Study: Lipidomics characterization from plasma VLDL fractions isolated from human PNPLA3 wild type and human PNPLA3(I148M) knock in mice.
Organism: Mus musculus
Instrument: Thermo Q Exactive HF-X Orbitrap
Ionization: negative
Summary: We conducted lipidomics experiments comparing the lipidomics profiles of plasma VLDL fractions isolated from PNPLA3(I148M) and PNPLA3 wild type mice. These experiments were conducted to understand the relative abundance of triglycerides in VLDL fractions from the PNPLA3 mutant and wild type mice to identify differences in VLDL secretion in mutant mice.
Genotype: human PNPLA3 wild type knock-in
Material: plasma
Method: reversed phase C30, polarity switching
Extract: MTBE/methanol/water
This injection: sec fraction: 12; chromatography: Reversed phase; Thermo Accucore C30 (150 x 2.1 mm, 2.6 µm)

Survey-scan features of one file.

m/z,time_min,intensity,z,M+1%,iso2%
797.1993,13.25,7.0e4,-,-,-
216.1177,13.25,6.6e4,-,-,-
636.8774,13.25,5.0e4,-,-,-
471.1463,13.25,4.8e4,-,-,-
536.9294,13.26,1.8e5,-,-,-
540.8581,13.26,1.6e5,-,-,-
656.8231,13.26,1.5e5,-,-,-
290.1194,13.26,1.2e5,-,-,-
556.8714,13.26,1.1e5,-,-,-
576.8825,13.26,1.1e5,-,-,-
534.9315,13.26,1.0e5,-,-,-
249.1194,13.26,9.7e4,-,-,-
453.4319,13.26,9.3e4,-,-,-
344.0908,13.26,9.0e4,-,-,-
590.8979,13.26,8.9e4,-,-,-
885.5508,13.26,8.4e4,-,-,-
548.8833,13.26,7.9e4,-,-,-
480.9604,13.26,7.8e4,-,-,-
499.4361,13.26,7.8e4,-,-,-
209.1541,13.26,7.0e4,-,-,-
550.8801,13.28,1.6e5,-,-,-
554.8742,13.28,1.5e5,-,-,-
640.8103,13.28,1.2e5,-,-,-
616.8706,13.28,9.6e4,-,-,-
486.9524,13.28,8.4e4,-,-,-
357.1525,13.28,8.2e4,-,-,-
397.3689,13.28,6.3e4,-,-,-
428.1022,13.28,6.0e4,-,-,-
357.2289,13.28,5.7e4,-,-,-
538.8614,13.29,2.0e5,-,-,-
359.1081,13.29,2.0e5,-,-,-
737.5842,13.29,1.9e5,-,-,-
455.1516,13.29,1.5e5,-,-,-
369.1031,13.29,1.4e5,-,-,-
287.0984,13.29,1.3e5,-,-,-
787.5766,13.29,1.3e5,-,-,-
550.9456,13.29,1.2e5,-,-,-
690.9553,13.29,1.0e5,-,-,-
208.0725,13.29,1.0e5,-,-,-
386.1298,13.29,1.0e5,-,-,-
483.4427,13.29,9.3e4,-,-,-
341.1083,13.29,8.4e4,-,-,-
642.8078,13.29,8.2e4,-,-,-
506.8734,13.29,7.7e4,-,-,-
638.8127,13.29,7.6e4,-,-,-
411.3852,13.29,7.1e4,-,-,-
864.5875,13.29,7.0e4,-,-,-
345.9831,13.29,6.2e4,-,-,-
829.5811,13.29,6.1e4,-,-,-
668.8427,13.29,4.8e4,-,-,-
355.0873,13.30,1.5e5,-,-,-
1001.5678,13.30,1.4e5,-,-,-
552.9427,13.30,1.2e5,-,-,-
385.1344,13.30,8.0e4,-,-,-
427.9714,13.30,7.8e4,-,-,-
229.1084,13.30,5.6e4,-,-,-
624.8597,13.32,1.2e5,-,-,-
396.8915,13.32,9.5e4,-,-,-
710.6507,13.32,7.1e4,-,-,-
548.9483,13.32,6.9e4,-,-,-
224.8221,13.33,1.3e5,-,-,-
301.1151,13.33,8.9e4,-,-,-
317.0967,13.35,1.2e5,-,-,-
828.5767,13.35,1.2e5,-,-,-
770.9611,13.35,1.1e5,-,-,-
652.8288,13.35,1.1e5,-,-,-
587.9067,13.35,4.9e4,-,-,-
840.9465,13.36,6.4e4,-,-,-
219.0983,13.36,6.4e4,-,-,-
413.0910,13.38,7.6e4,-,-,-
342.0530,13.38,7.5e4,-,-,-
540.9236,13.38,5.2e4,-,-,-
467.4474,13.39,7.7e4,-,-,-
228.9807,13.39,5.1e4,-,-,-
735.5821,13.41,7.5e4,-,-,-
227.0280,13.42,6.7e4,-,-,-
607.8517,13.42,5.7e4,-,-,-
278.1109,13.44,9.5e4,-,-,-
403.0929,13.47,1.1e5,-,-,-
362.9416,13.47,8.2e4,-,-,-
259.9358,13.47,7.8e4,-,-,-
208.0492,13.47,5.8e4,-,-,-
399.9601,13.48,7.5e4,-,-,-
202.9178,13.48,5.9e4,-,-,-
350.8674,13.50,9.7e4,-,-,-
372.1268,13.50,8.2e4,-,-,-
304.9144,13.50,7.8e4,-,-,-
329.1579,13.51,5.1e4,-,-,-
562.8742,13.53,1.3e5,-,-,-
249.1162,13.56,1.0e5,-,-,-
777.5405,13.56,7.2e4,-,-,-
576.8831,13.56,5.2e4,-,-,-
540.9242,13.56,4.4e4,-,-,-
708.5471,13.57,1.3e5,-,-,-
231.0485,13.57,6.8e4,-,-,-
339.9048,13.57,6.0e4,-,-,-
719.5872,13.57,5.6e4,-,-,-
238.0077,13.59,9.5e4,-,-,-
602.8530,13.59,7.6e4,-,-,-
701.5850,13.59,7.2e4,-,-,-
762.6006,13.59,5.9e4,-,-,-
228.9052,13.62,8.6e4,-,-,-
292.0900,13.62,7.1e4,-,-,-
218.0780,13.62,6.1e4,-,-,-
248.9322,13.63,9.4e4,-,-,-
237.0756,13.63,8.9e4,-,-,-
249.1197,13.65,1.1e5,-,-,-
346.9974,13.65,9.4e4,-,-,-
640.8102,13.65,9.1e4,-,-,-
301.5258,13.65,6.5e4,-,-,-
325.1844,13.66,1.1e5,-,-,-
616.8701,13.66,7.4e4,-,-,-
642.8067,13.66,6.7e4,-,-,-
562.8744,13.68,7.4e4,-,-,-
411.3849,13.69,8.9e4,-,-,-
458.8943,13.69,7.2e4,-,-,-
344.0908,13.69,6.5e4,-,-,-
357.1530,13.69,5.7e4,-,-,-
200.9190,13.71,8.5e4,-,-,-
299.9190,13.71,7.5e4,-,-,-
248.8310,13.72,1.3e5,-,-,-
304.9143,13.72,1.2e5,-,-,-
414.9853,13.72,6.0e4,-,-,-
224.8188,13.74,1.5e5,-,-,-
248.8271,13.74,1.1e5,-,-,-
311.1691,13.74,8.8e4,-,-,-
247.7954,13.74,7.7e4,-,-,-
414.1246,13.74,7.0e4,-,-,-
762.6025,13.74,6.9e4,-,-,-
840.9455,13.74,5.9e4,-,-,-
209.1541,13.75,6.9e4,-,-,-
249.1177,13.78,1.1e5,-,-,-
294.9538,13.78,1.0e5,-,-,-
500.9061,13.78,7.1e4,-,-,-
278.1109,13.78,6.9e4,-,-,-
358.0867,13.78,6.9e4,-,-,-
329.1584,13.78,6.2e4,-,-,-
229.1089,13.78,5.1e4,-,-,-
232.9319,13.79,6.5e4,-,-,-
719.5867,13.82,9.2e4,-,-,-
702.5095,13.84,6.2e4,-,-,-
248.9374,13.85,1.6e5,-,-,-
399.9600,13.85,8.8e4,-,-,-
467.4476,13.85,8.3e4,-,-,-
642.8074,13.85,6.9e4,-,-,-
231.1102,13.87,5.4e4,-,-,-
757.6477,13.88,2.1e5,1,50,-
756.9456,13.88,8.5e4,-,-,-
610.8429,13.88,5.5e4,-,-,-
230.0413,13.90,7.1e4,-,-,-
208.0495,13.90,5.0e4,-,-,-
224.8214,13.91,1.4e5,-,-,-
540.8577,13.91,7.7e4,-,-,-
396.8913,13.91,6.8e4,-,-,-
355.0872,13.91,6.4e4,-,-,-
397.3690,13.91,4.6e4,-,-,-
638.8125,13.93,7.3e4,-,-,-
415.9249,13.93,5.8e4,-,-,-
248.8266,13.94,9.9e4,-,-,-
219.0984,13.94,8.5e4,-,-,-
455.4110,13.94,7.7e4,-,-,-
202.9178,13.96,8.4e4,-,-,-
235.9194,13.96,7.9e4,-,-,-
414.1244,13.97,6.3e4,-,-,-
245.9888,13.97,5.4e4,-,-,-
300.0817,13.99,6.9e4,-,-,-
481.4634,14.00,7.2e4,-,-,-
701.5843,14.00,7.1e4,-,-,-
710.6510,14.03,5.8e4,-,-,-
879.5957,14.04,9.5e4,-,-,-
484.9547,14.04,9.1e4,-,-,-
582.8820,14.04,7.8e4,-,-,-
500.9069,14.04,6.5e4,-,-,-
301.1149,14.04,6.5e4,-,-,-
689.5847,14.06,7.0e4,-,-,-
237.0757,14.07,8.3e4,-,-,-
372.1271,14.07,8.2e4,-,-,-
229.1079,14.07,5.0e4,-,-,-
878.5923,14.09,1.6e5,-,-,-
778.5617,14.09,9.1e4,-,-,-
224.8212,14.10,1.3e5,-,-,-
799.6114,14.10,7.7e4,-,-,-
312.9112,14.10,7.0e4,-,-,-
285.9093,14.10,6.0e4,-,-,-
552.9426,14.12,9.1e4,-,-,-
735.5820,14.12,8.3e4,-,-,-
232.9319,14.12,6.7e4,-,-,-
455.4110,14.12,6.5e4,-,-,-
582.9087,14.13,8.7e4,-,-,-
208.0493,14.13,5.8e4,-,-,-
248.9325,14.15,1.1e5,-,-,-
731.6238,14.15,9.9e4,-,-,-
610.8424,14.16,1.0e5,-,-,-
814.6019,14.16,9.5e4,-,-,-
443.1509,14.16,6.8e4,-,-,-
602.8532,14.16,6.4e4,-,-,-
287.0693,14.18,9.7e4,-,-,-
658.8196,14.18,5.8e4,-,-,-
709.6470,14.19,7.9e4,-,-,-
719.5861,14.19,7.4e4,-,-,-
278.1110,14.21,7.5e4,-,-,-
262.9894,14.22,1.0e5,-,-,-
301.5266,14.24,7.9e4,-,-,-
590.8974,14.24,6.0e4,-,-,-
294.9537,14.25,1.3e5,-,-,-
536.8638,14.25,9.2e4,-,-,-
202.9179,14.25,8.3e4,-,-,-
280.0899,14.27,1.3e5,-,-,-
248.8305,14.28,1.2e5,-,-,-
443.1512,14.28,7.7e4,-,-,-
840.9457,14.28,7.4e4,-,-,-
652.8288,14.29,8.0e4,-,-,-
550.9448,14.29,7.9e4,-,-,-
216.1178,14.29,7.2e4,-,-,-
259.9360,14.31,7.5e4,-,-,-
770.9608,14.31,6.2e4,-,-,-
756.9453,14.34,1.0e5,-,-,-
482.9577,14.35,9.3e4,-,-,-
239.9028,14.35,8.2e4,-,-,-
719.5867,14.35,8.0e4,-,-,-
278.1109,14.38,7.1e4,-,-,-
232.9320,14.38,6.7e4,-,-,-
616.8693,14.38,5.4e4,-,-,-
224.8211,14.40,1.3e5,-,-,-
249.0101,14.44,1.4e5,-,-,-
658.8200,14.44,5.9e4,-,-,-
219.0983,14.46,9.4e4,-,-,-
231.0484,14.46,7.7e4,-,-,-
652.8284,14.46,6.9e4,-,-,-
346.9975,14.46,6.1e4,-,-,-
624.8586,14.47,9.6e4,-,-,-
311.1692,14.47,7.8e4,-,-,-
610.8424,14.49,7.8e4,-,-,-
301.5249,14.49,6.6e4,-,-,-
228.9054,14.49,6.5e4,-,-,-
540.9237,14.49,5.8e4,-,-,-
280.0898,14.50,9.7e4,-,-,-
581.5271,14.50,8.8e4,-,-,-
484.9550,14.50,7.5e4,-,-,-
550.9448,14.50,7.5e4,-,-,-
413.0905,14.50,7.4e4,-,-,-
772.9593,14.50,6.6e4,-,-,-
582.9087,14.50,6.4e4,-,-,-
342.0539,14.50,5.4e4,-,-,-
550.8807,14.51,1.2e5,-,-,-
355.0873,14.51,1.0e5,-,-,-
317.0965,14.51,8.3e4,-,-,-
204.9701,14.51,7.2e4,-,-,-
688.9577,14.53,1.0e5,-,-,-
1025.8518,14.53,7.0e4,-,-,-
292.0904,14.53,5.1e4,-,-,-
1044.8576,14.54,1.2e5,1,91,-
230.0413,14.54,8.2e4,-,-,-
427.9717,14.54,6.5e4,-,-,-
467.9487,14.54,4.8e4,-,-,-
793.6289,14.54,4.6e4,-,-,-
358.8992,14.56,1.4e5,-,-,-
443.1509,14.56,1.1e5,-,-,-
290.1194,14.56,1.0e5,-,-,-
640.6261,14.56,8.8e4,-,-,-
1110.8795,14.56,7.4e4,1,94,-
294.1792,14.56,6.8e4,-,-,-
313.0464,14.56,6.5e4,-,-,-
640.8096,14.56,6.0e4,-,-,-
507.2075,14.57,8.9e4,-,-,-
253.1448,14.57,8.7e4,-,-,-
522.9109,14.57,5.7e4,-,-,-
616.8705,14.57,5.1e4,-,-,-
334.0265,14.57,4.5e4,-,-,-
576.8827,14.59,7.2e4,-,-,-
492.8563,14.59,6.0e4,-,-,-
542.8546,14.59,5.8e4,-,-,-
249.1199,14.60,8.3e4,-,-,-
414.1245,14.60,6.9e4,-,-,-
758.9423,14.60,5.6e4,-,-,-
536.8638,14.62,1.0e5,-,-,-
219.0983,14.62,7.9e4,-,-,-
371.9016,14.63,8.5e4,-,-,-
455.1514,14.63,7.8e4,-,-,-
762.6019,14.63,6.4e4,-,-,-
590.8976,14.65,5.7e4,-,-,-
248.8302,14.66,1.1e5,-,-,-
393.9428,14.66,7.8e4,-,-,-
458.8952,14.66,5.3e4,-,-,-
312.9111,14.68,1.4e5,-,-,-
325.1844,14.68,9.7e4,-,-,-
267.0679,14.68,9.5e4,-,-,-
299.9191,14.68,9.3e4,-,-,-
582.8820,14.68,8.5e4,-,-,-
466.9447,14.68,6.1e4,-,-,-
386.1299,14.69,7.1e4,-,-,-
397.3687,14.71,5.4e4,-,-,-
455.4113,14.72,7.1e4,-,-,-
248.9367,14.73,1.3e5,-,-,-
300.0815,14.73,9.2e4,-,-,-
500.9061,14.73,7.9e4,-,-,-
209.1542,14.75,7.2e4,-,-,-
495.4789,14.76,6.1e4,-,-,-
224.8209,14.78,1.3e5,-,-,-
399.9601,14.78,6.0e4,-,-,-
498.7847,14.79,8.7e4,-,-,-
262.9896,14.79,8.5e4,-,-,-
640.8105,14.79,7.6e4,-,-,-
552.9426,14.79,7.4e4,-,-,-
227.0279,14.79,6.8e4,-,-,-
334.0264,14.81,6.5e4,-,-,-
731.6220,14.81,6.1e4,-,-,-
482.9576,14.82,8.9e4,-,-,-
534.9310,14.82,4.9e4,-,-,-
590.8979,14.84,5.1e4,-,-,-
212.9648,14.85,6.8e4,-,-,-
701.5847,14.85,5.8e4,-,-,-
467.9484,14.85,5.1e4,-,-,-
249.1158,14.87,1.1e5,-,-,-
393.9429,14.87,6.6e4,-,-,-
218.0780,14.90,7.3e4,-,-,-
325.9557,14.90,5.2e4,-,-,-
249.0233,14.91,1.5e5,-,-,-
568.8928,14.93,9.5e4,-,-,-
231.0481,14.93,7.9e4,-,-,-
317.0967,14.94,1.1e5,-,-,-
262.9894,14.94,1.1e5,-,-,-
743.5439,14.94,8.8e4,-,-,-
484.9547,14.94,6.3e4,-,-,-
719.5861,14.94,6.1e4,-,-,-
346.9971,14.94,6.1e4,-,-,-
357.1530,14.94,5.9e4,-,-,-
278.1110,14.95,8.8e4,-,-,-
239.9027,14.98,9.8e4,-,-,-
582.9087,14.98,7.7e4,-,-,-
536.8638,15.00,7.8e4,-,-,-
742.5403,15.01,1.2e5,-,-,-
235.9195,15.01,7.7e4,-,-,-
225.8970,15.01,6.3e4,-,-,-
709.6471,15.03,9.7e4,-,-,-
248.8288,15.04,1.2e5,-,-,-
414.1245,15.04,8.3e4,-,-,-
731.6226,15.06,8.8e4,-,-,-
329.1586,15.06,6.3e4,-,-,-
500.9066,15.07,6.7e4,-,-,-
393.9434,15.07,6.3e4,-,-,-
602.8543,15.07,6.1e4,-,-,-
658.8185,15.09,6.0e4,-,-,-
413.0904,15.09,4.7e4,-,-,-
249.1195,15.10,9.0e4,-,-,-
237.0757,15.12,8.8e4,-,-,-
301.5262,15.12,5.8e4,-,-,-
588.8339,15.12,5.0e4,-,-,-
472.9359,15.13,5.6e4,-,-,-
238.0079,15.16,1.2e5,-,-,-
208.0725,15.16,8.7e4,-,-,-
287.0695,15.16,7.6e4,-,-,-
446.9061,15.18,1.9e5,-,-,-
237.9309,15.18,6.3e4,-,-,-
228.9053,15.19,1.4e5,-,-,-
248.7294,15.19,1.2e5,-,-,-
249.2146,15.19,9.8e4,-,-,-
248.9320,15.19,9.8e4,-,-,-
507.2080,15.19,6.8e4,-,-,-
231.1102,15.19,6.3e4,-,-,-
560.8759,15.20,1.5e5,-,-,-
372.1272,15.20,9.0e4,-,-,-
540.8577,15.20,7.9e4,-,-,-
610.8425,15.20,7.8e4,-,-,-
483.4424,15.22,1.2e5,-,-,-
550.8804,15.22,6.3e4,-,-,-
248.9370,15.25,1.7e5,-,-,-
304.9144,15.25,1.3e5,-,-,-
288.9363,15.25,8.8e4,-,-,-
659.4666,15.31,6.7e4,-,-,-
1029.8725,15.34,1.1e5,-,-,-
443.1513,15.35,9.1e4,-,-,-
294.9536,15.37,1.5e5,-,-,-
582.8818,15.37,8.4e4,-,-,-
582.9078,15.38,6.9e4,-,-,-
743.5953,15.38,5.1e4,-,-,-
311.1690,15.40,8.1e4,-,-,-
301.1152,15.40,7.7e4,-,-,-
245.9889,15.40,7.6e4,-,-,-
482.9574,15.40,6.3e4,-,-,-
413.0905,15.40,5.0e4,-,-,-
224.8171,15.41,1.4e5,-,-,-
554.8736,15.41,1.1e5,-,-,-
357.1529,15.41,6.5e4,-,-,-
237.0756,15.43,9.9e4,-,-,-
731.6230,15.43,9.2e4,-,-,-
642.8069,15.46,6.8e4,-,-,-
414.1247,15.47,9.7e4,-,-,-
536.8637,15.47,7.9e4,-,-,-
386.1296,15.47,5.9e4,-,-,-
560.8764,15.48,1.3e5,-,-,-
278.1109,15.48,8.1e4,-,-,-
358.8990,15.48,7.8e4,-,-,-
231.1101,15.48,6.8e4,-,-,-
209.1542,15.48,5.8e4,-,-,-
248.8297,15.50,1.2e5,-,-,-
290.1193,15.50,9.1e4,-,-,-
262.9895,15.50,8.5e4,-,-,-
232.9318,15.50,7.6e4,-,-,-
814.6018,15.50,6.1e4,-,-,-
